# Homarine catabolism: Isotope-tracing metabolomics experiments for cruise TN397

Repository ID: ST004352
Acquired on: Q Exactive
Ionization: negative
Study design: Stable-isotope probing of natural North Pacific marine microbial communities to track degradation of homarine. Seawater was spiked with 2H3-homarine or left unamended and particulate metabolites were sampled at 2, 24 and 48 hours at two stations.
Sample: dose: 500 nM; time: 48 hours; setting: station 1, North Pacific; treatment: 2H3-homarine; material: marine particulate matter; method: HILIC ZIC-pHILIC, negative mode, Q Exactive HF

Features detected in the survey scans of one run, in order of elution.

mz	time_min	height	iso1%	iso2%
155.035	0.90	7.6e4	-	-
61.036	0.91	1.1e5	-	-
156.056	0.91	8.7e4	-	-
88.987	0.91	5.2e4	-	-
200.057	0.91	4.3e4	-	-
311.169	0.93	6.8e4	-	-
212.235	0.93	3.5e4	-	-
117.091	0.94	8.0e4	-	-
63.991	0.94	4.6e4	-	-
172.070	0.94	4.5e4	-	-
84.044	0.97	6.7e4	-	-
61.001	1.00	4.4e5	-	-
170.996	1.00	7.5e4	-	-
95.975	1.02	7.3e4	-	-
228.069	1.02	6.5e4	-	-
124.035	1.04	4.0e4	-	-
149.082	1.05	5.9e4	-	-
102.055	1.07	1.7e5	-	-
206.046	1.07	4.4e4	-	-
214.081	1.08	1.2e5	-	-
248.767	1.08	5.5e4	-	-
96.019	1.08	4.5e4	-	-
76.987	1.10	3.3e5	-	-
99.019	1.10	2.5e5	-	-
68.024	1.10	6.9e4	-	-
128.034	1.10	6.4e4	-	-
157.011	1.10	5.9e4	-	-
90.970	1.10	4.6e4	-	-
114.935	1.13	7.5e4	-	-
213.089	1.13	7.4e4	-	-
203.093	1.13	4.4e4	-	-
114.055	1.13	3.5e4	-	-
292.192	1.14	3.5e4	-	-
187.073	1.17	5.5e4	-	-
215.009	1.17	5.2e4	-	-
193.073	1.17	4.1e4	-	-
116.034	1.17	3.8e4	-	-
248.899	1.17	3.6e4	-	-
204.088	1.19	5.6e4	-	-
222.970	1.19	4.6e4	-	-
146.024	1.19	4.0e4	-	-
61.001	1.20	2.3e5	-	-
123.990	1.20	3.6e4	-	-
379.077	1.25	5.9e4	-	-
228.070	1.25	5.4e4	-	-
83.043	1.25	5.0e4	-	-
351.045	1.27	2.3e5	-	-
337.015	1.27	9.4e4	-	-
417.023	1.27	6.5e4	-	-
301.048	1.28	1.9e5	-	-
315.064	1.28	1.8e5	-	-
365.061	1.28	8.6e4	-	-
61.037	1.28	6.8e4	-	-
91.039	1.28	6.1e4	-	-
329.080	1.28	5.4e4	-	-
345.075	1.28	3.7e4	-	-
287.033	1.30	1.3e5	-	-
239.129	1.30	8.7e4	-	-
61.005	1.30	6.4e4	-	-
309.171	1.31	1.6e5	-	-
274.049	1.31	9.5e4	-	-
353.010	1.31	8.2e4	-	-
213.089	1.31	7.5e4	-	-
100.003	1.31	6.6e4	-	-
146.054	1.31	6.2e4	-	-
236.105	1.31	4.5e4	-	-
151.039	1.31	3.8e4	-	-
199.170	1.33	2.6e5	-	-
227.202	1.33	6.7e4	-	-
197.154	1.33	4.9e4	-	-
61.001	1.34	3.0e5	-	-
237.035	1.34	1.5e5	-	-
273.003	1.34	1.5e5	-	-
221.154	1.34	7.7e4	-	-
185.154	1.34	7.6e4	-	-
241.145	1.34	6.8e4	-	-
277.181	1.34	5.2e4	-	-
331.059	1.34	4.7e4	-	-
227.001	1.34	4.0e4	-	-
401.088	1.36	1.4e5	-	-
251.051	1.36	6.7e4	-	-
201.149	1.36	5.8e4	-	-
179.071	1.37	1.1e5	-	-
203.013	1.37	6.5e4	-	-
214.079	1.37	6.3e4	-	-
473.283	1.39	4.8e4	-	-
215.165	1.39	3.9e4	-	-
138.066	1.40	4.6e5	-	-
148.062	1.40	4.3e5	-	-
135.067	1.40	4.3e5	-	-
172.062	1.40	4.3e5	-	-
108.019	1.40	4.1e5	-	-
149.046	1.40	4.0e5	-	-
162.066	1.40	4.0e5	-	-
93.008	1.40	3.6e5	-	-
65.997	1.40	3.5e5	-	-
134.071	1.40	3.3e5	-	-
177.078	1.40	3.2e5	-	-
202.073	1.40	3.2e5	-	-
116.024	1.40	3.2e5	-	-
121.040	1.40	3.1e5	-	-
189.078	1.40	3.1e5	-	-
111.019	1.40	3.1e5	-	-
67.029	1.40	3.0e5	-	-
119.024	1.40	2.8e5	-	-
161.046	1.40	2.7e5	-	-
125.035	1.40	2.7e5	-	-
162.078	1.40	2.6e5	-	-
133.040	1.40	2.5e5	-	-
152.046	1.40	2.5e5	-	-
161.082	1.40	2.5e5	-	-
190.073	1.40	2.5e5	-	-
158.046	1.40	2.4e5	-	-
173.083	1.40	2.4e5	-	-
160.062	1.40	2.4e5	-	-
174.078	1.40	2.3e5	-	-
94.040	1.40	2.2e5	-	-
160.051	1.40	2.2e5	-	-
137.035	1.40	2.2e5	-	-
98.035	1.40	2.1e5	-	-
165.077	1.40	2.1e5	-	-
146.035	1.40	2.0e5	-	-
164.046	1.40	2.0e5	-	-
151.062	1.40	1.9e5	-	-
147.030	1.40	1.8e5	-	-
216.089	1.40	1.8e5	-	-
135.030	1.40	1.8e5	-	-
112.051	1.40	1.8e5	-	-
139.050	1.40	1.7e5	-	-
138.030	1.40	1.7e5	-	-
120.019	1.40	1.7e5	-	-
225.089	1.40	1.6e5	-	-
140.046	1.40	1.6e5	-	-
173.046	1.40	1.6e5	-	-
96.008	1.40	1.6e5	-	-
184.062	1.40	1.6e5	-	-
200.094	1.40	1.5e5	-	-
123.019	1.40	1.5e5	-	-
149.082	1.40	1.5e5	-	-
94.003	1.40	1.4e5	-	-
122.071	1.40	1.4e5	-	-
110.024	1.40	1.4e5	-	-
137.046	1.40	1.4e5	-	-
201.089	1.40	1.4e5	-	-
164.082	1.40	1.3e5	-	-
188.057	1.40	1.3e5	-	-
188.093	1.40	1.3e5	-	-
126.030	1.40	1.3e5	-	-
178.061	1.40	1.3e5	-	-
199.073	1.40	1.3e5	-	-
191.093	1.40	1.2e5	-	-
143.035	1.40	1.2e5	-	-
174.067	1.40	1.2e5	-	-
204.088	1.40	1.2e5	-	-
203.093	1.40	1.1e5	-	-
119.035	1.40	1.1e5	-	-
95.060	1.40	1.1e5	-	-
115.029	1.40	9.2e4	-	-
239.106	1.40	8.8e4	-	-
85.040	1.40	8.5e4	-	-
112.039	1.40	7.7e4	-	-
165.041	1.40	6.6e4	-	-
199.062	1.40	5.6e4	-	-
112.014	1.40	4.8e4	-	-
253.145	1.42	6.2e4	-	-
173.118	1.44	2.7e5	-	-
187.133	1.44	1.1e5	-	-
196.062	1.44	7.1e4	-	-
207.066	1.44	4.7e4	-	-
288.998	1.45	1.2e5	-	-
313.145	1.45	1.2e5	-	-
173.005	1.45	1.0e5	-	-
199.134	1.45	5.9e4	-	-
213.149	1.45	5.8e4	-	-
177.091	1.48	1.6e5	-	-
205.159	1.50	1.6e5	-	-
124.036	1.50	3.9e4	-	-
319.140	1.51	3.7e5	-	-
225.007	1.51	3.1e5	-	-
208.990	1.51	1.4e5	-	-
61.043	1.51	8.4e4	-	-
329.176	1.51	7.0e4	-	-
211.277	1.51	6.5e4	-	-
191.093	1.51	5.8e4	-	-
141.000	1.53	2.1e5	-	-
173.022	1.53	1.5e5	-	-
159.102	1.53	1.5e5	-	-
148.112	1.53	1.1e5	-	-
283.638	1.53	7.8e4	-	-
375.166	1.54	1.5e5	-	-
179.034	1.54	1.4e5	-	-
163.076	1.54	8.8e4	-	-
183.102	1.54	8.4e4	-	-
137.046	1.54	6.0e4	-	-
61.036	1.56	1.1e5	-	-
283.630	1.56	7.2e4	-	-
146.046	1.56	5.3e4	-	-
76.987	1.57	3.6e5	-	-
165.019	1.57	1.7e5	-	-
73.016	1.57	8.5e4	-	-
185.118	1.57	7.6e4	-	-
107.049	1.57	5.6e4	-	-
153.091	1.57	5.3e4	-	-
214.968	1.59	3.1e5	-	-
211.911	1.59	1.9e5	-	-
76.003	1.59	1.5e5	-	-
123.992	1.59	4.8e4	-	-
159.007	1.60	2.1e5	-	-
61.027	1.60	1.4e5	-	-
242.176	1.60	8.7e4	-	-
78.918	1.60	5.2e4	-	-
129.091	1.62	4.3e5	-	-
197.081	1.62	2.7e5	-	-
151.039	1.63	1.2e5	-	-
226.993	1.63	6.0e4	-	-
211.912	1.65	1.4e5	-	-
101.034	1.65	6.2e4	-	-
199.074	1.65	6.1e4	-	-
171.102	1.66	2.7e5	-	-
145.086	1.66	1.9e5	-	-
112.039	1.66	6.1e4	-	-
165.040	1.66	4.6e4	-	-
222.970	1.68	6.1e4	-	-
117.045	1.68	4.9e4	-	-
89.042	1.70	8.3e4	-	-
221.154	1.70	5.8e4	-	-
112.984	1.71	2.6e5	-	-
300.182	1.71	1.5e5	-	-
227.092	1.71	1.3e5	-	-
99.044	1.74	6.1e4	-	-
235.121	1.76	1.1e5	-	-
147.084	1.76	7.3e4	-	-
361.114	1.76	4.6e4	-	-
255.087	1.77	4.1e5	11	-
61.003	1.77	9.1e4	-	-
126.066	1.77	3.6e4	-	-
224.985	1.79	2.5e5	-	-
199.097	1.79	8.6e4	-	-
115.050	1.79	6.6e4	-	-
187.133	1.79	5.7e4	-	-
169.014	1.79	5.7e4	-	-
125.071	1.79	5.6e4	-	-
204.088	1.79	5.3e4	-	-
119.049	1.79	4.6e4	-	-
228.089	1.79	4.2e4	-	-
124.059	1.79	3.9e4	-	-
115.003	1.79	3.4e4	-	-
157.086	1.80	1.1e5	-	-
185.082	1.80	1.0e5	-	-
199.007	1.80	7.9e4	-	-
183.067	1.80	7.6e4	-	-
160.083	1.80	6.9e4	-	-
211.097	1.80	6.5e4	-	-
174.066	1.80	5.0e4	-	-
223.097	1.80	4.9e4	-	-
199.073	1.80	4.4e4	-	-
199.061	1.80	3.9e4	-	-
149.060	1.82	4.4e5	-	-
61.001	1.82	4.4e5	-	-
137.023	1.82	2.8e5	-	-
129.055	1.82	2.1e5	-	-
134.059	1.82	8.7e4	-	-
191.093	1.82	8.3e4	-	-
179.057	1.82	7.9e4	-	-
201.089	1.82	4.8e4	-	-
157.011	1.82	4.7e4	-	-
112.014	1.82	4.3e4	-	-
79.956	1.82	4.2e4	-	-
153.018	1.82	4.2e4	-	-
131.043	1.82	4.2e4	-	-
169.086	1.82	4.0e4	-	-
239.113	1.82	3.9e4	-	-
107.049	1.83	1.2e5	-	-
179.034	1.83	1.1e5	-	-
180.033	1.83	8.7e4	-	-
108.044	1.83	5.8e4	-	-
164.065	1.83	4.7e4	-	-
61.027	1.85	1.0e5	-	-
183.102	1.85	6.7e4	-	-
109.941	1.85	5.1e4	-	-
163.039	1.86	2.4e5	-	-
305.124	1.86	1.1e5	-	-
165.019	1.86	9.2e4	-	-
150.030	1.86	5.9e4	-	-
227.202	1.86	4.4e4	-	-
138.019	1.89	1.6e5	-	-
473.283	1.89	5.0e4	-	-
228.070	1.91	5.6e4	-	-
241.072	1.92	7.2e4	-	-
167.019	1.92	6.4e4	-	-
83.043	1.92	5.0e4	-	-
131.070	1.94	3.4e5	-	-
63.999	1.94	1.0e5	-	-
239.140	1.94	8.0e4	-	-
219.052	1.94	7.9e4	-	-
126.030	1.94	6.7e4	-	-
124.039	1.94	6.5e4	-	-
94.003	1.94	5.8e4	-	-
333.120	1.94	5.6e4	-	-
113.060	1.94	3.8e4	-	-
61.004	1.96	9.0e4	-	-
213.043	1.96	8.0e4	-	-
99.008	1.96	5.1e4	-	-
96.044	1.96	3.6e4	-	-
61.037	1.97	8.3e4	-	-
112.039	1.97	7.1e4	-	-
193.073	1.97	5.8e4	-	-
176.057	1.97	5.2e4	-	-
198.078	1.99	2.0e5	-	-
245.103	1.99	1.6e5	-	-
143.070	1.99	1.2e5	-	-
173.118	1.99	1.0e5	-	-
91.039	1.99	6.3e4	-	-
215.009	1.99	5.5e4	-	-
93.000	1.99	3.5e4	-	-
137.940	2.00	2.9e5	-	-
172.062	2.00	2.2e5	-	-
141.018	2.00	1.0e5	-	-
169.051	2.00	6.9e4	-	-
249.178	2.00	5.6e4	-	-
226.985	2.00	5.4e4	-	-
137.071	2.00	4.5e4	-	-
215.118	2.02	8.6e4	-	-
248.767	2.02	7.3e4	-	-
211.912	2.02	5.8e4	-	-
117.055	2.02	4.8e4	-	-
146.965	2.02	4.7e4	-	-
67.029	2.03	3.1e5	-	-
84.019	2.03	2.3e5	-	-
104.024	2.03	1.6e5	-	-
76.003	2.03	1.1e5	-	-
135.030	2.03	1.1e5	-	-
80.024	2.03	1.1e5	-	-
187.073	2.03	9.8e4	-	-
204.089	2.03	9.5e4	-	-
213.089	2.03	9.4e4	-	-
151.062	2.03	9.1e4	-	-
188.057	2.03	8.7e4	-	-
137.046	2.03	8.5e4	-	-
146.054	2.03	7.6e4	-	-
196.062	2.03	7.5e4	-	-
119.035	2.03	7.4e4	-	-
174.067	2.03	7.2e4	-	-
125.071	2.03	7.0e4	-	-
100.003	2.03	6.9e4	-	-
211.073	2.03	6.6e4	-	-
164.046	2.03	6.2e4	-	-
154.061	2.03	5.4e4	-	-
116.933	2.03	4.4e4	-	-
167.034	2.05	5.0e4	-	-
210.078	2.06	1.1e5	-	-
146.046	2.06	7.2e4	-	-
199.073	2.06	7.2e4	-	-
158.071	2.06	6.8e4	-	-
110.024	2.06	6.7e4	-	-
176.082	2.06	6.0e4	-	-
143.035	2.06	5.8e4	-	-
147.055	2.06	4.9e4	-	-
149.054	2.06	3.6e4	-	-
61.001	2.09	3.6e5	-	-
175.002	2.09	8.6e4	-	-
336.327	2.09	7.2e4	-	-
150.030	2.09	5.5e4	-	-
407.156	2.09	5.3e4	-	-
164.899	2.11	1.1e5	-	-
114.935	2.11	1.0e5	-	-
137.023	2.11	4.1e4	-	-
99.055	2.11	4.0e4	-	-
61.115	2.12	2.6e5	-	-
105.055	2.12	1.0e5	-	-
275.114	2.12	4.6e4	-	-
193.108	2.14	1.7e5	-	-
162.902	2.14	1.4e5	-	-
139.937	2.14	6.2e4	-	-
125.060	2.17	4.4e4	-	-
155.070	2.17	3.6e4	-	-
199.061	2.20	1.5e5	-	-
127.039	2.20	5.5e4	-	-
115.006	2.20	4.1e4	-	-
227.057	2.20	3.5e4	-	-
237.124	2.21	3.8e5	15	-
144.056	2.21	1.8e5	-	-
119.060	2.21	1.3e5	-	-
213.089	2.21	8.1e4	-	-
156.056	2.21	7.5e4	-	-
211.073	2.21	6.7e4	-	-
147.030	2.21	4.9e4	-	-
154.061	2.21	4.7e4	-	-
239.113	2.21	4.2e4	-	-
222.970	2.21	4.2e4	-	-
93.000	2.23	4.0e5	-	-
92.020	2.23	2.5e5	-	-
74.990	2.23	2.3e5	-	-
93.018	2.23	1.7e5	-	-
156.996	2.23	1.2e5	-	-
314.084	2.23	8.7e4	-	-
128.083	2.23	7.4e4	-	-
311.169	2.23	4.3e4	-	-
152.985	2.24	1.0e5	-	-
283.119	2.24	8.4e4	-	-
